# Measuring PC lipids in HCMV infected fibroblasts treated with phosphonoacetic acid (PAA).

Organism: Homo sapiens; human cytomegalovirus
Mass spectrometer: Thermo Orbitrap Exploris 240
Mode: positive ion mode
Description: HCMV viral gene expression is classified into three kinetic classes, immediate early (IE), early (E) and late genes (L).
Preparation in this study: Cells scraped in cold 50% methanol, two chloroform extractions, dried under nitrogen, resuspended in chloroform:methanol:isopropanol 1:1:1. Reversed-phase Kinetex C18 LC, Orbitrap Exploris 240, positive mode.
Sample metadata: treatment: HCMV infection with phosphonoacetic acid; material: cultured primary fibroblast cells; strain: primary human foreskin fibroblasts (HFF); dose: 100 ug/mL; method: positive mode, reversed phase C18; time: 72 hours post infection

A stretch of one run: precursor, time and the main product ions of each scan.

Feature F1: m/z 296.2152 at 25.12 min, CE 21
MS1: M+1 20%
296.2155:100 207.1854:41 90.9768:21 125.1072:21 292.2833:6 269.9378:6 70.9828:6 281.9126:5

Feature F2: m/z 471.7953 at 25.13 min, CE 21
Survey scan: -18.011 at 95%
203.0695:100 429.4702:71 319.7000:69 104.9232:68 101.0510:66 391.8369:65 331.2167:64

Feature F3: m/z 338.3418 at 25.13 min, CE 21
338.3416:100 316.8755:19 88.0049:19 104.8826:18 94.0560:16 65.8853:16

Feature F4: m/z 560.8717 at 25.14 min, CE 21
350.1077:100 172.8327:92 145.8296:90 90.0806:90 134.8435:89 73.9208:85 241.1363:82

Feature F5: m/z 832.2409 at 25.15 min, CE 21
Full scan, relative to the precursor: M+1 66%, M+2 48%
832.2406:100 355.0697:46 299.0615:10 239.0951:9 415.0376:9 429.0892:7 281.0521:6 221.0850:6 188.8846:5 653.1439:5 388.7401:5 462.7445:5 126.0907:5 362.4150:5 356.0702:5

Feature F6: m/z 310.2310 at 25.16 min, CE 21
310.2307:100 207.1855:25 86.9820:17 62.9853:14 269.1550:14

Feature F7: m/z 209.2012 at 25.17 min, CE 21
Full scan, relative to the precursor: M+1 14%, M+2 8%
209.2012:100 203.0854:11 92.0801:2 54.9351:2 74.9845:2 129.0798:2

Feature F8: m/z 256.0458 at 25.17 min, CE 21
256.0460:100 194.0092:65 203.0856:56 143.0946:8

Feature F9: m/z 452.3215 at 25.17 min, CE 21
362.2382:100 186.2275:95 407.6864:95 253.7828:94 204.2014:87 134.1058:81 53.0410:70

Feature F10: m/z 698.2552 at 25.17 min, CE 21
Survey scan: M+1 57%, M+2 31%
624.9954:100 645.7864:80 376.9235:78 187.2270:77 114.9296:76 263.3242:72

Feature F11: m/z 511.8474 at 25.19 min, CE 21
92.7182:100 87.9600:82 108.8624:82 79.6989:79 188.4465:78 93.2682:77 97.7437:75

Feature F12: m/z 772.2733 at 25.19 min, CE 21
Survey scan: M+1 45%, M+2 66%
772.2700:100 221.0840:53 412.2699:50 624.5145:45 452.9073:44 303.2809:44 574.8110:42 137.8923:41 202.1114:41 425.4582:41 121.1049:41 441.1381:39 85.0932:38 125.0906:38 350.8518:37 559.1518:37 217.8862:36 95.9202:35

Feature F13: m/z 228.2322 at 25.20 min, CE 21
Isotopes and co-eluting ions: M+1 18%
228.2320:100 193.9218:8 53.9314:7 92.8820:6

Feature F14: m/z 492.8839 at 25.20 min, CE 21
102.1276:100 158.9643:54 220.2526:25 174.0998:23 396.9984:23 119.8322:23 260.2470:22 68.9818:21 206.9808:21 399.2843:20

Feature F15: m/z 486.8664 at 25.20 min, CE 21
203.0854:100 282.9035:24 350.8883:20 60.9661:19 234.0678:19 278.1890:19 101.0791:15

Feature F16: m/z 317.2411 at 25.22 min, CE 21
102.1277:100 293.8503:39 82.8858:37

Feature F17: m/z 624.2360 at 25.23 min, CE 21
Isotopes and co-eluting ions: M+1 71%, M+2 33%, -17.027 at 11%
624.2345:100 221.0837:80 239.0954:62 295.1032:60 112.9236:56 429.8351:52 365.7007:50 352.1300:47 75.0130:44

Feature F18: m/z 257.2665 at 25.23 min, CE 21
257.2667:100 72.0488:8 177.8080:7 72.0517:6 161.1397:6

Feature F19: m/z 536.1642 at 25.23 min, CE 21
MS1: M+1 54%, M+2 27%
536.1664:100 299.0624:49 415.0349:41 94.9101:35 180.7875:32 398.6687:31 521.0721:31 423.1931:30 390.2443:29 476.7256:29 474.1457:28 380.7302:27

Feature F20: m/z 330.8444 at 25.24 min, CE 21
87.3333:100 51.4884:100 330.8448:98 88.1488:94 72.3718:92 315.1496:88 67.0502:86 75.7050:84 60.3038:82

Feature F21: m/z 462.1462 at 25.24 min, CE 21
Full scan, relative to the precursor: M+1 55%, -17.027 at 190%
198.8582:100 423.1795:91 129.1486:83 363.1184:82 155.1437:82 145.0209:82 53.0790:76

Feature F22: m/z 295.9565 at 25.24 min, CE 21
203.0863:100 207.1855:85 90.9767:49 125.1074:47 82.9634:17 128.0245:15 155.8809:13

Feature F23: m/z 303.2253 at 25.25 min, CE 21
102.1279:100 51.9763:41 91.9752:40 219.9960:40

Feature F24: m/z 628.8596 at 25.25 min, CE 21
203.0852:100 492.1564:24 445.1149:21 127.1092:20 105.0675:19 231.0996:17 83.0401:17

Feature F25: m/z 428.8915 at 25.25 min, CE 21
359.0284:100 190.9492:66 411.3661:62 335.4007:56

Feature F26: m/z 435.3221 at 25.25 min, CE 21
203.0853:100 80.9504:14 178.0024:13 76.0873:12 215.0831:12 380.8410:11 386.4130:11

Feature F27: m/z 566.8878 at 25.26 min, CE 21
203.0852:100 107.6987:22 88.3282:21 272.9836:20 163.5600:20 313.2378:20 65.8766:18 87.5503:18

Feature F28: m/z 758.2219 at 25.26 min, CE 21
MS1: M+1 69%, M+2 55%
758.2218:100 299.0618:34 203.0852:17 429.0901:16 359.0294:15 415.0363:13 355.0705:11 239.0948:9 503.1073:9 281.0515:9 225.0433:8 149.0452:7 221.0844:5 184.0728:5 295.1032:5 341.0182:5 167.0557:4 448.4229:3

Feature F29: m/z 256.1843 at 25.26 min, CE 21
256.1842:100 203.0854:12 194.0092:10 71.9651:2 158.1257:2 202.0655:2 100.9723:2

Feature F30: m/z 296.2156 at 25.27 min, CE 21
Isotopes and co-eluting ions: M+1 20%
296.2154:100 207.1854:47 203.0851:26 125.1073:19 90.9766:10 59.9770:6 249.7716:5 83.9165:4

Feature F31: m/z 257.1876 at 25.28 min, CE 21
257.1878:100 185.0091:9 221.1922:9 242.8763:9 167.1195:9 69.0722:9

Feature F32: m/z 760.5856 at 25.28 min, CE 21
760.5835:100 202.0776:89 299.0621:51 505.1038:42 184.0736:36 301.0593:31 300.0617:28 417.0350:27 360.0298:26 149.0449:25 281.0513:22 203.0843:21 359.0282:19 356.0680:18 415.0361:18 470.7585:17 361.0262:17 431.0853:16

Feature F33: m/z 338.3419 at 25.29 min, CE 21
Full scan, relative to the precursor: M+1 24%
338.3415:100 202.0777:73 183.8754:16 144.8895:15 256.2630:15 84.0672:13

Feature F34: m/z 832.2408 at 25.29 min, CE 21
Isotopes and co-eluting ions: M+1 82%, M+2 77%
832.2399:100 355.0695:57 202.0780:28 299.0620:17 359.0295:13 221.0849:12 239.0951:11 285.0098:7 429.0886:7 281.0504:7 257.7821:7 159.7982:6 91.9783:6 177.0568:5

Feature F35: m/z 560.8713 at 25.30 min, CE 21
202.0777:100 203.0820:21 63.5151:19 102.0679:19 71.2650:19 234.6974:18 200.4569:17

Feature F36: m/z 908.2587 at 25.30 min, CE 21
202.0779:100 103.9043:27 184.2059:27 101.9153:24 218.8452:23

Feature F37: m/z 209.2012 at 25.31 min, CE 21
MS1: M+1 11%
209.2011:100 202.0778:11 122.1020:2 58.9427:2 63.0661:2 136.1589:2

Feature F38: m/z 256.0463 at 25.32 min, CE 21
256.0460:100 194.0090:60 202.0778:49 127.8284:9 57.0077:8 61.9327:7 154.8568:7 246.9912:7

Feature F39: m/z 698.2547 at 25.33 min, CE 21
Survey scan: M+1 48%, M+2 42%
698.2537:100 239.0949:53 295.1031:33 369.1204:28 299.0622:27 370.8735:22 221.0836:20 429.4785:20 319.2270:19 277.8902:18 82.8681:17 288.9888:17

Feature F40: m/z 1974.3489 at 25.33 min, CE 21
1590.9427:100 547.0873:64 929.7187:63 171.9980:63 200.2441:60 195.5802:60 260.9106:59

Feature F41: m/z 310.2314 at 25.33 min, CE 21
310.2318:100 207.1854:52 298.1848:24 230.2475:21

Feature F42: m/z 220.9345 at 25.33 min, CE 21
203.0851:100 90.9767:31 220.9349:15 201.9564:10 96.1103:9 89.9790:8 91.0899:8

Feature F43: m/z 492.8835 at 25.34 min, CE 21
102.1277:100 158.9640:71 492.8841:35 423.3152:25 312.9306:24 363.9934:21

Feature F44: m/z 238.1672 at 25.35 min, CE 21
238.1669:100 132.0887:28 131.0854:14

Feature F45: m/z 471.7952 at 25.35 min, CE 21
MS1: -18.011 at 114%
203.0851:100 342.3609:11 140.0121:10 132.0530:10 290.2901:10 57.9744:10 170.1087:10 325.7878:10 76.0431:9 139.1154:9 403.7715:9

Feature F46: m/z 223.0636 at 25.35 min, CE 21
223.0634:100 149.0235:30 74.9784:18 94.0713:15

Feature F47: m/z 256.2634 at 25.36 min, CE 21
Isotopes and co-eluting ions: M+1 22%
256.2634:100 203.0850:12 194.0094:11 54.0629:1 131.8442:1 140.0402:1 62.8897:1

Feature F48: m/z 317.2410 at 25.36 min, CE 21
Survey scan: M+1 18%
102.1276:100 97.9398:41 144.8937:34 198.8364:33 276.7508:33 126.0324:32 214.0186:31

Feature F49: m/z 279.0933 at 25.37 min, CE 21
149.0234:100 279.0920:87 167.0345:21 80.9478:20 251.0694:19 130.8320:12 54.0469:12 191.8927:11 219.9785:11 54.0636:10

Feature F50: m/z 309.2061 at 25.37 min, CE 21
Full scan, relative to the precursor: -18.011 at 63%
309.2054:100 141.6390:48 127.5343:45 88.6238:44 262.5984:43 81.5876:43 89.1112:43 83.6365:41 73.3201:38 145.4962:38

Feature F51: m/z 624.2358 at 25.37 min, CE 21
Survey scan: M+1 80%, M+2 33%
624.2332:100 295.1027:79 221.0836:61 100.8608:43 519.6071:42 360.6631:41 142.1202:40 115.0427:39 200.2048:39 215.9169:37 67.9115:37

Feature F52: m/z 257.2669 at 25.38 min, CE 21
257.2667:100 157.9567:6

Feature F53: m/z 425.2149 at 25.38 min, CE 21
158.9641:100 425.2138:81 265.7541:32 288.9215:29 215.8939:26 252.3191:26

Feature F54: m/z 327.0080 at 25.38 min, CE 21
110.6805:100 286.8260:78 85.5710:75 172.3835:69 117.3384:69

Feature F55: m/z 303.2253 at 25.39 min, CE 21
102.1279:100 257.9268:46 121.0105:37 270.8673:36 54.9304:36 112.9164:35 135.0432:32

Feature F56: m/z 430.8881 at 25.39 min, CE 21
158.9640:100 98.9842:73 202.0898:57 169.1122:37 62.0943:35 277.7647:34

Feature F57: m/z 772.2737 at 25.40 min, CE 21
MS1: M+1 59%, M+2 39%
772.2757:100 283.3082:73 363.9514:61 91.0039:59 443.4278:57 85.9937:55 138.0166:55

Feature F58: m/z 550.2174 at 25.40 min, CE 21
155.5456:100 92.6602:96 80.8550:91 137.2118:87 59.7432:86 81.7723:85 262.8234:85

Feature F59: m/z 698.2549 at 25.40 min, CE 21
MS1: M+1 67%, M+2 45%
111.6660:100 637.1998:93 683.9728:88 113.7399:86 140.0928:81

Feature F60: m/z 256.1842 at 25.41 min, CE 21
256.1842:100 203.0855:12 194.0090:11 235.2579:2 204.1817:1 218.9981:1

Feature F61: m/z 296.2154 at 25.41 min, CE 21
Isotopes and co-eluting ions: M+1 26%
296.2155:100 207.1856:48 203.0852:36 125.1074:23 90.9767:16 158.1867:7 249.8967:6 272.8696:5

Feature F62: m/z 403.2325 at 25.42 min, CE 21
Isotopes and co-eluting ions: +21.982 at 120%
209.8217:100 350.2559:97 194.0324:95 75.0790:88

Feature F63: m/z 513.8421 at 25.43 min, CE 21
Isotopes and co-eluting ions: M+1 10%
109.9271:100 103.4270:94 342.7566:94 123.5739:92 65.1988:92 86.4956:86 358.9439:83 61.6348:83 128.7407:83 68.4335:83 232.3147:79

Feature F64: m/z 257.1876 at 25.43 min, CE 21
257.1880:100 50.9086:13 172.1419:12

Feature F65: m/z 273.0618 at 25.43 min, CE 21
203.0857:100 50.0549:15 62.9817:12

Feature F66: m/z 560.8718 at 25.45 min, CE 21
158.9639:100 215.2450:61 463.3067:52 225.1265:52 472.7271:51 547.4650:51 197.2467:48

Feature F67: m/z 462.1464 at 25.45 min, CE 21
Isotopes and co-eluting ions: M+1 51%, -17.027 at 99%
273.2865:100 348.7582:81 84.1194:81 50.9915:75

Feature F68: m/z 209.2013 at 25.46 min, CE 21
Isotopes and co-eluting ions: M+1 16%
209.2011:100 203.0851:12 149.0234:3 94.0269:2 73.8865:2

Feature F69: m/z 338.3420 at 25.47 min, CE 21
338.3423:100 218.3099:17 89.9427:16 180.5849:15 72.1850:13 239.4211:13 68.2805:13 55.3024:13 189.9780:13

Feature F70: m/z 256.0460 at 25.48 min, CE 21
256.0461:100 194.0093:75 183.9695:11 217.9242:9 71.9617:8 160.1424:7 62.0004:7

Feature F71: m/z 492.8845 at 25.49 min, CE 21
202.0775:100 102.1276:90 158.9639:36 383.2216:19 73.8844:17 111.8902:16 87.0869:15 251.2921:15 160.8819:15

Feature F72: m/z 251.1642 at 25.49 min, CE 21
202.0776:100 251.1642:85 98.9842:17 178.9414:17 139.0169:17 203.0843:15

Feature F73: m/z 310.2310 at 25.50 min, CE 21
310.2308:100 202.0782:77 207.1857:32 125.1071:26 71.9634:15 114.1236:15 149.9948:13 203.0847:13

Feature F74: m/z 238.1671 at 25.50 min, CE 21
238.1670:100 202.0777:44 132.0889:28 131.0858:17 214.7675:8 157.8985:7
